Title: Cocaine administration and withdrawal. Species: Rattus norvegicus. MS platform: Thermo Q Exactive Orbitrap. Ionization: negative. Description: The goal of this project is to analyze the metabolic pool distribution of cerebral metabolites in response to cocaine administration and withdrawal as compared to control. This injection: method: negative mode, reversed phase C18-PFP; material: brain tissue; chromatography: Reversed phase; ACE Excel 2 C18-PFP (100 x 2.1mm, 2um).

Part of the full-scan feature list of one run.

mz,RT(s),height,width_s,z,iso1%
316.2,297,7.5e3,2,-,-
372.3,297,5.8e3,4,-,-
265.2,298,1.1e4,2,-,-
327.2,298,9.4e3,3,-,-
319.3,298,2.7e4,2,1,25
207.1,298,1.3e4,2,-,-
449.3,298,2.7e4,2,1,26
399.1,298,2.1e4,2,-,-
311.3,298,2.0e4,6,1,35
309.2,298,1.5e4,3,-,-
400.3,298,1.2e4,3,-,-
382.1,298,8.7e3,2,-,-
358.1,298,7.0e3,3,-,-
463.4,298,6.6e3,2,-,-
475.1,299,2.6e4,3,-,-
380.1,299,1.3e4,2,-,-
344.2,299,1.1e4,4,-,-
374.3,299,7.4e3,6,-,-
602.8,299,6.9e3,2,-,-
474.4,299,6.6e3,3,-,-
625.2,299,6.0e3,4,-,-
583.5,299,5.6e3,3,-,-
497.2,299,4.0e4,3,1,42
536.3,299,2.7e4,3,1,23
248.3,299,2.6e4,2,-,-
519.3,299,1.9e4,3,1,32
325.2,299,1.4e4,3,-,-
228.9,299,1.3e4,6,-,-
277.2,299,9.8e3,2,-,-
601.9,299,9.6e3,3,-,-
369.1,299,8.1e3,2,-,-
580.0,299,7.5e3,2,-,-
264.5,299,6.9e3,2,-,-
386.3,299,6.8e3,7,-,-
195.1,300,3.5e4,2,1,19
287.1,300,1.4e4,3,-,-
486.3,300,8.2e3,2,-,-
703.8,300,7.7e3,3,-,-
432.6,300,7.4e3,4,-,-
326.3,300,6.1e3,3,-,-
558.2,300,5.6e3,4,-,-
464.4,300,3.1e4,2,1,38
343.4,300,1.8e4,3,-,-
371.2,300,7.7e3,5,-,-
228.4,300,6.5e3,2,-,-
355.1,301,1.1e4,4,-,-
854.1,301,8.6e3,3,-,-
538.4,301,6.5e3,6,-,-
808.4,301,6.2e3,2,-,-
453.2,301,3.1e4,2,1,30
943.4,301,3.0e4,2,1,68
921.2,301,2.4e4,2,1,48
429.3,301,2.3e4,2,1,32
859.6,301,2.3e4,2,1,54
378.3,301,2.2e4,2,-,-
505.1,301,1.7e4,3,-,-
557.0,301,1.1e4,2,-,-
904.3,301,1.1e4,2,1,50
992.7,301,1.0e4,4,-,-
852.5,301,9.8e3,3,-,-
965.4,301,9.8e3,3,-,-
428.4,301,9.7e3,3,-,-
895.5,301,9.5e3,2,1,46
446.3,301,9.2e3,5,-,-
906.2,301,8.6e3,2,-,-
443.2,301,8.3e3,2,-,-
928.0,301,7.0e3,3,-,-
851.0,301,7.0e3,5,-,-
383.3,301,6.7e3,5,-,-
552.4,301,5.8e3,4,-,-
700.3,301,5.6e3,7,-,-
815.5,301,4.3e4,4,-,-
257.2,301,3.3e4,2,-,-
539.0,301,3.2e4,2,-,-
292.2,301,2.7e4,2,-,-
447.2,301,2.6e4,2,-,-
239.1,301,1.9e4,2,-,-
596.6,301,1.3e4,3,-,-
597.7,301,1.2e4,2,-,-
268.3,301,1.1e4,4,-,-
553.1,301,1.0e4,3,-,-
473.0,301,9.4e3,2,-,-
611.1,301,7.2e3,2,-,-
490.4,301,6.5e3,3,-,-
926.4,301,6.2e3,4,1,58
549.2,301,5.8e3,3,-,-
215.1,302,1.8e4,2,-,-
211.2,302,1.8e4,3,1,21
313.3,302,1.7e4,6,-,-
217.2,302,1.5e4,2,-,-
300.1,302,1.3e4,2,-,-
530.9,302,9.4e3,3,-,-
373.2,302,8.2e3,4,-,-
589.1,302,7.0e3,9,-,-
227.2,302,3.3e4,2,-,-
285.1,302,3.0e4,2,-,-
299.0,302,2.9e4,2,-,-
449.2,302,2.4e4,2,-,-
235.2,302,2.3e4,3,-,-
195.0,302,1.8e4,2,-,-
341.3,302,1.7e4,2,1,37
284.4,302,1.6e4,3,-,-
942.7,302,8.0e3,3,-,-
995.5,302,7.5e3,3,-,-
393.2,303,1.3e4,6,-,-
289.1,303,8.2e3,3,-,-
311.2,303,7.3e3,3,-,-
961.5,303,6.4e3,6,-,-
540.0,303,6.0e3,6,-,-
394.3,303,5.8e3,3,-,-
607.5,303,2.0e4,2,1,43
145.0,303,1.3e4,65,-,-
348.9,303,1.0e4,3,-,-
307.3,303,8.7e3,2,-,-
756.9,303,8.1e3,3,-,-
458.3,303,5.8e3,9,-,-
980.2,303,5.6e3,4,-,-
230.2,304,1.5e4,1,-,-
358.2,304,9.7e3,3,-,-
274.0,304,7.7e3,2,-,-
266.4,304,7.0e3,7,-,-
535.4,304,6.9e3,3,-,-
629.3,304,6.8e3,9,-,-
294.3,304,6.7e3,5,-,-
996.3,304,6.3e3,3,-,-
312.5,304,5.7e3,2,-,-
667.3,304,5.6e3,11,1,54
206.3,304,1.3e4,3,-,-
101.0,304,1.1e4,65,-,-
378.8,304,1.1e4,4,-,-
377.3,304,9.8e3,3,-,-
436.8,304,9.3e3,3,-,-
228.4,304,8.7e3,3,-,-
888.6,304,7.2e3,9,-,-
457.3,304,7.0e3,5,-,-
442.5,304,6.7e3,3,-,-
920.3,304,6.2e3,6,-,-
830.1,304,6.1e3,5,-,-
592.4,304,5.8e3,2,-,-
194.1,304,4.0e4,2,-,-
239.2,304,1.7e4,2,-,-
382.7,304,1.6e4,2,-,-
291.2,304,1.6e4,5,-,-
657.3,304,1.5e4,3,-,-
397.0,304,1.0e4,4,-,-
362.1,304,8.5e3,4,-,-
444.4,304,8.2e3,5,-,-
205.1,304,7.0e3,5,-,-
698.6,304,6.7e3,6,-,-
986.4,304,6.6e3,5,-,-
886.8,304,6.3e3,5,-,-
480.6,304,6.3e3,3,-,-
697.6,304,6.2e3,2,-,-
578.4,304,5.8e3,3,-,-
462.9,305,3.9e4,1,-,-
185.0,305,3.8e4,3,1,19
361.1,305,1.5e4,3,-,-
353.2,305,1.0e4,3,-,-
419.1,305,9.9e3,4,-,-
466.5,305,9.1e3,2,-,-
896.2,305,7.0e3,2,-,-
801.0,305,6.5e3,6,-,-
460.9,305,6.3e3,4,-,-
488.4,305,6.3e3,3,-,-
370.3,305,6.2e3,2,-,-
970.2,305,6.0e3,3,-,-
495.3,305,5.7e3,10,-,-
149.1,305,5.6e3,3,-,-
209.2,306,2.1e4,2,-,-
517.2,306,1.3e4,3,1,51
264.6,306,1.1e4,3,-,-
412.3,306,1.1e4,3,-,-
633.3,306,8.7e3,5,-,-
496.3,306,8.2e3,4,-,-
440.4,306,6.2e3,12,-,-
981.4,306,5.6e3,5,-,-
265.2,306,2.4e4,3,-,-
356.7,306,1.2e4,5,-,-
828.3,306,1.1e4,2,-,-
413.3,306,7.9e3,12,-,-
791.4,306,6.7e3,4,-,-
883.0,306,5.9e3,4,-,-
315.3,307,3.2e4,2,-,-
287.2,307,1.4e4,10,-,-
900.8,307,1.1e4,4,1,38
430.3,307,8.4e3,4,-,-
738.3,307,6.9e3,10,-,-
426.3,307,6.8e3,7,-,-
665.3,307,6.3e3,7,-,-
326.3,307,5.9e3,6,-,-
301.1,307,2.3e4,3,-,-
679.4,307,1.5e4,4,-,-
432.4,307,9.8e3,6,-,-
487.2,307,9.8e3,2,-,-
421.2,307,8.2e3,5,-,-
498.7,307,7.5e3,3,-,-
422.8,307,7.4e3,6,-,-
300.5,307,7.4e3,5,-,-
762.9,307,7.1e3,6,-,-
463.3,307,1.9e4,3,-,-
228.9,307,1.5e4,8,-,-
611.4,307,9.9e3,3,-,-
378.4,307,8.4e3,2,-,-
842.2,307,7.5e3,4,-,-
527.3,307,7.2e3,3,-,-
695.3,307,7.1e3,3,-,-
501.4,307,6.2e3,7,-,-
566.7,307,5.7e3,10,-,-
725.2,307,5.7e3,6,1,64
392.4,308,2.8e4,4,-,-
329.2,308,1.9e4,3,-,-
337.1,308,1.7e4,3,-,-
233.2,308,9.3e3,2,-,-
580.3,308,8.3e3,4,-,-
731.2,308,8.3e3,2,-,-
744.5,308,6.5e3,9,-,-
456.8,308,6.3e3,3,-,-
746.5,308,6.0e3,6,-,-
703.2,308,5.9e3,4,-,-
931.0,308,5.7e3,5,-,-
679.1,308,3.5e4,2,1,31
290.3,308,3.0e4,3,-,-
285.2,308,2.1e4,2,-,-
498.4,308,2.0e4,3,1,48
740.8,308,1.9e4,4,-,-
288.2,308,1.7e4,2,-,-
701.2,308,1.4e4,2,-,-
784.9,308,1.4e4,4,-,-
302.2,308,8.5e3,4,-,-
890.8,308,7.7e3,3,-,-
338.1,308,6.5e3,9,-,-
997.4,308,6.5e3,4,-,-
742.5,308,5.9e3,3,-,-
774.7,308,5.9e3,6,-,-
545.0,308,5.7e3,2,-,-
448.2,309,2.7e4,3,-,-
740.4,309,2.2e4,3,-,-
449.3,309,1.8e4,3,-,-
700.6,309,7.9e3,3,-,-
563.2,309,6.8e3,5,-,-
722.7,309,6.5e3,4,-,-
850.3,309,6.0e3,2,-,-
484.4,309,5.8e3,4,-,-
457.3,309,3.2e4,1,1,40
402.2,309,2.8e4,3,-,-
304.2,309,2.0e4,1,-,-
305.3,309,1.8e4,14,-,-
235.2,309,1.6e4,2,-,-
861.3,309,7.7e3,2,-,-
980.8,309,7.3e3,8,-,-
800.5,309,7.2e3,2,1,79
531.3,309,6.4e3,5,-,-
759.1,309,6.2e3,4,-,-
984.1,309,5.7e3,7,-,-
319.3,310,2.6e4,7,-,-
475.1,310,1.8e4,3,-,-
506.0,310,1.2e4,2,-,-
972.7,310,1.2e4,2,1,45
459.3,310,1.1e4,5,-,-
655.2,310,1.0e4,2,-,-
471.3,310,9.4e3,2,-,-
497.5,310,7.8e3,4,-,-
868.5,310,7.4e3,4,1,88
882.2,310,7.0e3,5,-,-
843.3,310,6.4e3,6,1,82
292.4,310,4.3e4,2,-,-
507.1,310,2.0e4,3,-,-
824.3,310,1.2e4,2,-,-
558.5,310,1.2e4,3,-,-
358.2,310,1.1e4,1,-,-
946.3,310,1.1e4,2,-,-
647.8,310,1.1e4,3,-,-
151.1,310,9.4e3,3,-,-
367.2,310,9.1e3,6,-,-
172.3,310,8.0e3,3,-,-
513.1,310,7.8e3,3,-,-
627.5,310,7.8e3,6,-,-
907.8,310,7.5e3,3,-,-
996.2,310,7.0e3,4,-,-
103.0,310,6.3e3,3,-,-
158.2,310,6.0e3,6,-,-
486.3,310,5.7e3,7,-,-
879.3,310,5.7e3,4,-,-
727.2,310,2.4e4,2,1,53
203.2,310,1.7e4,2,-,-
863.3,310,1.7e4,3,-,-
355.2,310,1.6e4,3,-,-
284.3,310,1.4e4,3,-,-
766.5,310,1.2e4,3,1,60
743.4,310,9.8e3,3,-,-
409.2,310,9.7e3,3,-,-
870.3,310,8.5e3,4,-,-
286.8,310,8.5e3,2,-,-
613.4,310,8.3e3,3,-,-
977.3,310,8.1e3,7,-,-
467.4,310,7.7e3,4,-,-
673.5,310,7.5e3,8,-,-
175.2,310,6.9e3,2,-,-
745.7,310,6.6e3,8,-,-
730.8,310,6.4e3,3,-,-
748.8,310,5.9e3,5,-,-
754.9,310,5.9e3,3,-,-
482.3,310,5.8e3,4,-,-
549.7,310,5.8e3,4,-,-
705.2,311,3.7e4,2,1,35
385.0,311,1.9e4,4,-,-
363.1,311,1.7e4,2,-,-
896.5,311,1.7e4,3,1,50
811.0,311,1.6e4,2,-,-
788.5,311,1.2e4,2,1,60
245.1,311,1.1e4,2,-,-
981.8,311,9.9e3,5,-,-
770.8,311,9.8e3,4,1,70
418.2,311,9.6e3,5,-,-
650.5,311,8.9e3,6,-,-
962.2,311,8.6e3,6,-,-
916.7,311,8.1e3,3,1,65
308.5,311,8.0e3,3,-,-
553.4,311,7.7e3,2,-,-
787.3,311,7.6e3,3,-,-
526.4,311,6.4e3,5,-,-
310.3,311,6.3e3,4,-,-
747.6,311,6.3e3,3,-,-
263.2,311,2.4e4,2,-,-
751.6,311,1.2e4,3,-,-
766.8,311,1.2e4,2,-,-
384.3,311,1.1e4,2,-,-
167.0,311,1.1e4,3,-,-
572.0,311,8.6e3,5,1,58
913.1,311,5.7e3,4,-,-
417.2,311,2.1e4,3,-,-
370.2,311,1.7e4,2,-,-
427.3,311,1.3e4,3,-,-
371.3,311,1.0e4,4,-,-
433.3,311,9.4e3,3,1,34
360.3,311,8.6e3,2,-,-
672.3,311,8.0e3,4,-,-
523.3,311,7.4e3,6,-,-
760.6,311,6.4e3,3,-,-
115.0,312,1.3e4,94,-,-
388.3,312,1.1e4,2,-,-
488.3,312,8.5e3,4,-,-
930.0,312,7.4e3,3,-,-
511.5,312,7.3e3,5,-,-
671.2,312,6.2e3,7,-,-
908.9,312,5.9e3,3,-,-
562.9,312,2.3e4,3,-,-
287.2,312,2.1e4,3,-,-
386.9,312,1.5e4,3,-,-
646.7,312,1.1e4,2,-,-
624.6,312,9.6e3,2,-,-
487.3,312,8.4e3,7,-,-
181.0,312,5.7e3,12,-,-
733.2,312,5.7e3,8,-,-
425.3,312,5.7e3,3,-,-
277.3,313,2.9e4,2,-,-
415.1,313,1.7e4,4,-,-
387.2,313,1.6e4,2,-,-
862.3,313,1.3e4,3,-,-
980.2,313,1.2e4,3,-,-
541.3,313,1.0e4,3,-,-
465.2,313,8.6e3,3,-,-
393.1,313,8.1e3,4,-,-
962.0,313,7.7e3,6,-,-
195.2,313,7.7e3,5,-,-
756.4,313,6.1e3,3,-,-
923.5,313,5.8e3,5,-,-
243.2,313,2.8e4,2,-,-
403.2,313,2.6e4,2,1,33
461.3,313,2.5e4,2,-,-
306.2,313,1.8e4,1,-,-
307.3,313,1.7e4,2,-,-
464.8,313,1.3e4,6,-,-
486.7,313,1.2e4,2,-,-
584.2,313,7.7e3,5,-,-
626.4,313,6.0e3,3,-,-
470.4,313,5.7e3,3,-,-
381.1,314,3.6e4,2,1,28
358.0,314,1.7e4,2,-,-
457.3,314,1.6e4,2,-,-
522.5,314,1.5e4,5,-,-
583.1,314,1.2e4,2,-,-
811.5,314,1.2e4,6,1,73
969.2,314,1.2e4,3,-,-
820.7,314,1.1e4,2,-,-
451.8,314,1.0e4,2,-,-
857.4,314,9.2e3,4,-,-
322.3,314,8.9e3,2,-,-
349.0,314,8.7e3,3,-,-
547.4,314,8.5e3,7,-,-
585.4,314,8.2e3,3,-,-
988.1,314,7.6e3,5,-,-
900.6,314,7.6e3,5,-,-
432.3,314,7.6e3,1,-,-
770.4,314,7.5e3,7,-,-
443.0,314,7.1e3,5,-,-
867.0,314,7.0e3,5,-,-
993.2,314,6.7e3,4,-,-
510.3,314,6.3e3,4,-,-
599.3,314,6.0e3,3,-,-
